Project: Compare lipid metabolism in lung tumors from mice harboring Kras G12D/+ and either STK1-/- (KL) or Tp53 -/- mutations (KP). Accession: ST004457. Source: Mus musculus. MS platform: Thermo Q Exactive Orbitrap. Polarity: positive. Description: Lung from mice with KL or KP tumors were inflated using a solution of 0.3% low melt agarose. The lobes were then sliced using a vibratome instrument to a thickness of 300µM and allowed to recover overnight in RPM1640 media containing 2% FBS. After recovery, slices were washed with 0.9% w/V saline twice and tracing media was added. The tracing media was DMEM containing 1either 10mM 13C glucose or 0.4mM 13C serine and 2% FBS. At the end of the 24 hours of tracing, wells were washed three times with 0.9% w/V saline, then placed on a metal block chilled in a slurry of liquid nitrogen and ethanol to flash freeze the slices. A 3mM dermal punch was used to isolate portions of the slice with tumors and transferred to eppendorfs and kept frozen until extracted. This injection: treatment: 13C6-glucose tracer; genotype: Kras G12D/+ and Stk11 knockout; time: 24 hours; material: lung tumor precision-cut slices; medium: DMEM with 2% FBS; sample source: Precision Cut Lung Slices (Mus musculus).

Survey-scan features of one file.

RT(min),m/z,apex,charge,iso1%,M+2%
10.38,752.507,9.5e5,-,-,-
10.38,657.498,8.4e5,-,-,-
10.39,819.517,5.5e6,1,51,11
10.39,783.495,4.7e6,1,48,14
10.39,841.499,3.0e6,1,46,-
10.39,756.517,2.3e6,1,36,-
10.39,842.563,1.1e6,1,40,-
10.39,750.565,9.8e5,-,-,-
10.39,590.195,9.6e5,1,25,-
10.40,547.519,9.0e5,1,41,-
10.41,844.614,5.1e6,1,50,18
10.41,742.582,3.5e6,1,52,12
10.42,814.640,3.0e6,1,61,-
10.42,819.595,1.3e6,1,58,-
10.42,992.739,9.7e5,1,71,-
10.43,753.507,2.4e6,1,46,15
10.43,771.517,1.5e6,-,-,-
10.43,793.500,1.3e6,1,44,-
10.43,735.496,1.3e6,1,36,-
10.43,642.530,1.3e6,1,43,-
10.43,776.579,1.3e6,-,-,-
10.44,621.487,1.8e6,1,42,-
10.44,810.528,1.6e6,1,51,-
10.45,540.503,3.1e6,1,36,7
10.45,610.503,9.8e5,1,44,-
10.45,729.544,8.1e5,1,62,-
10.46,632.465,3.3e6,1,35,12
10.46,673.527,2.0e6,1,31,-
10.46,816.656,1.9e6,1,58,19
10.46,821.611,1.4e6,1,58,16
10.46,934.640,8.1e5,1,71,29
10.46,745.501,6.2e6,1,47,9
10.46,644.509,4.5e6,1,45,11
10.46,857.517,3.1e6,1,49,-
10.46,600.497,1.5e6,1,41,-
10.47,840.656,5.9e6,1,56,17
10.47,874.544,4.0e6,1,52,-
10.47,576.497,1.8e6,1,33,-
10.47,879.499,8.5e5,1,56,-
10.48,886.560,2.8e6,1,57,20
10.48,767.483,2.5e6,1,48,-
10.49,748.548,6.4e6,1,47,7
10.49,851.522,2.4e6,1,57,20
10.49,860.609,1.5e6,1,60,-
10.49,869.533,1.2e6,1,43,17
10.49,833.513,9.5e5,1,41,-
10.50,924.559,1.1e6,1,64,27
10.50,769.602,1.0e6,-,-,-
10.50,819.645,9.1e5,1,56,-
10.50,1225.741,8.8e5,1,63,27
10.51,927.569,1.0e6,1,50,-
10.52,755.602,1.2e6,-,-,-
10.53,772.628,2.3e6,1,62,-
10.53,777.585,1.1e6,1,43,-
10.53,695.503,9.6e5,1,46,-
10.53,876.559,2.4e6,1,41,-
10.53,768.598,2.0e6,-,-,-
10.53,859.533,1.5e6,-,-,-
10.54,717.467,1.4e6,1,43,-
10.54,903.569,1.2e6,1,46,-
10.55,526.482,6.3e6,1,29,11
10.55,712.512,5.1e6,1,42,8
10.55,695.485,3.6e6,1,39,9
10.55,718.532,1.5e6,1,36,20
10.55,780.515,1.1e6,-,-,-
10.55,536.515,1.1e6,1,48,-
10.55,534.509,9.3e5,1,55,-
10.55,701.506,8.1e5,1,43,-
10.56,860.543,4.0e6,1,51,26
10.56,671.503,2.0e6,1,59,15
10.56,791.483,1.3e6,1,46,-
10.56,827.522,1.2e6,1,48,22
10.56,538.522,1.0e6,1,36,-
10.57,769.501,4.9e6,1,50,9
10.59,759.496,5.2e6,1,46,11
10.59,817.499,1.9e6,1,50,-
10.59,720.517,1.2e6,1,52,-
10.59,826.543,1.1e6,1,51,-
10.59,783.526,1.1e6,1,43,-
10.60,795.517,6.4e6,1,52,11
10.60,836.543,4.7e6,1,48,-
10.60,843.516,1.7e6,1,57,-
10.60,819.517,1.7e6,1,46,-
10.60,809.516,1.5e6,1,67,-
10.60,561.487,1.1e6,1,35,-
10.60,647.503,3.5e6,1,44,10
10.61,642.436,2.5e6,1,40,9
10.61,753.506,2.4e6,1,45,-
10.61,833.661,1.4e6,1,65,23
10.61,735.496,1.0e6,1,54,-
10.61,818.564,1.0e6,1,44,-
10.61,625.409,8.5e5,1,37,-
10.62,764.544,1.1e6,1,48,-
10.63,793.499,4.1e6,1,54,-
10.63,711.495,3.1e6,1,37,12
10.63,747.516,2.7e6,1,41,11
10.63,729.506,2.7e6,1,50,12
10.63,794.563,1.3e6,1,37,-
10.64,703.501,2.3e6,1,42,-
10.66,1492.011,1.6e6,1,72,46
10.67,743.482,5.8e6,1,37,7
10.67,1463.977,1.6e6,1,84,47
10.67,1448.015,9.5e5,-,-,-
10.67,874.624,7.7e6,1,59,20
10.67,676.490,5.2e6,1,43,12
10.67,564.537,2.0e6,1,40,-
10.67,566.544,1.7e6,1,30,-
10.67,908.594,9.4e5,-,-,-
10.68,744.547,6.1e6,1,33,9
10.68,727.521,3.9e6,1,34,-
10.68,1441.995,3.5e6,1,89,42
10.68,679.500,2.4e6,1,41,-
10.68,562.530,2.0e6,1,54,-
10.68,560.524,1.4e6,-,-,-
10.68,558.517,1.0e6,1,58,-
10.68,561.527,9.3e5,-,-,-
10.69,822.563,3.7e6,1,60,-
10.69,1430.836,1.1e6,1,57,-
10.69,1449.018,8.2e5,-,-,-
10.70,821.532,4.8e6,1,46,14
10.70,785.511,4.1e6,1,46,14
10.70,905.514,3.4e6,1,42,15
10.70,608.464,2.8e6,1,37,-
10.70,1604.026,2.5e6,1,99,-
10.70,587.503,1.2e6,-,-,-
10.70,809.541,1.2e6,1,38,-
10.71,886.542,8.1e6,1,39,-
10.71,838.559,6.4e6,1,50,14
10.71,742.582,4.6e6,1,54,17
10.71,1766.057,1.6e6,1,122,57
10.71,754.579,1.5e6,1,45,-
10.71,664.491,1.3e6,1,46,-
10.71,742.540,1.0e6,-,-,-
10.71,778.523,1.0e6,-,-,-
10.71,636.546,8.8e5,-,-,-
10.71,691.539,8.2e5,-,-,-
10.72,816.583,9.0e5,-,-,-
10.73,798.608,1.7e6,1,56,-
10.73,776.542,1.1e6,-,-,-
10.73,750.506,1.1e6,1,51,-
10.73,951.820,9.8e5,1,44,-
10.74,774.563,8.0e6,1,55,-
10.74,923.780,6.3e6,1,42,-
10.74,855.569,5.6e6,1,36,14
10.74,750.564,4.9e6,1,47,25
10.74,779.522,4.2e6,1,34,-
10.74,755.521,3.7e6,1,47,17
10.74,737.511,3.3e6,-,-,-
10.74,870.754,3.0e6,-,-,-
10.74,753.573,2.9e6,-,-,-
10.74,1718.057,2.5e6,1,105,59
10.74,862.587,2.2e6,1,60,23
10.74,734.496,1.3e6,-,-,-
10.74,555.292,1.1e6,-,-,-
10.74,752.602,1.1e6,1,50,-
10.74,1580.027,1.0e6,1,82,-
10.74,815.563,9.9e5,-,-,-
10.74,688.489,9.1e5,-,-,-
10.74,777.572,8.9e5,-,-,-
10.74,758.613,8.9e5,-,-,-
10.74,806.590,8.7e5,1,53,-
10.74,924.801,7.0e6,1,72,-
10.74,838.542,4.4e6,1,47,11
10.74,900.801,3.7e6,1,76,-
10.74,773.532,2.6e6,1,45,-
10.74,1742.058,2.4e6,1,84,50
10.74,1694.058,1.5e6,1,91,64
10.74,616.560,1.5e6,1,46,49
10.74,753.517,1.3e6,-,-,-
10.74,728.566,1.2e6,1,58,-
10.74,893.616,9.4e5,-,-,-
10.74,798.536,8.6e5,-,-,-
10.74,848.575,8.4e5,-,-,-
10.75,920.769,5.1e6,1,67,-
10.75,844.614,3.0e6,1,63,-
10.75,658.524,2.6e6,1,49,-
10.75,614.553,2.1e6,1,43,-
10.75,881.515,2.1e6,1,69,-
10.75,790.560,1.7e6,-,-,-
10.75,853.538,1.5e6,1,57,23
10.75,634.480,1.2e6,-,-,-
10.75,610.539,1.2e6,-,-,-
10.75,885.587,1.1e6,1,62,67
10.75,760.557,1.1e6,-,-,-
10.75,872.576,1.1e6,1,51,92
10.75,889.603,1.1e6,1,49,96
10.75,711.536,1.0e6,1,46,-
10.75,772.593,9.5e5,1,51,-
10.75,709.530,9.0e5,-,-,-
10.75,997.795,8.1e5,-,-,-
10.76,729.517,3.2e6,1,41,14
10.76,612.546,1.6e6,1,60,-
10.76,888.574,1.3e6,1,44,-
10.76,857.515,1.3e6,1,51,-
10.76,974.796,9.3e5,-,-,-
10.77,770.533,2.1e6,1,48,-
10.77,713.543,1.3e6,-,-,-
10.77,715.550,1.1e6,1,31,-
10.78,876.603,8.4e6,1,54,19
10.78,512.467,2.4e6,1,33,-
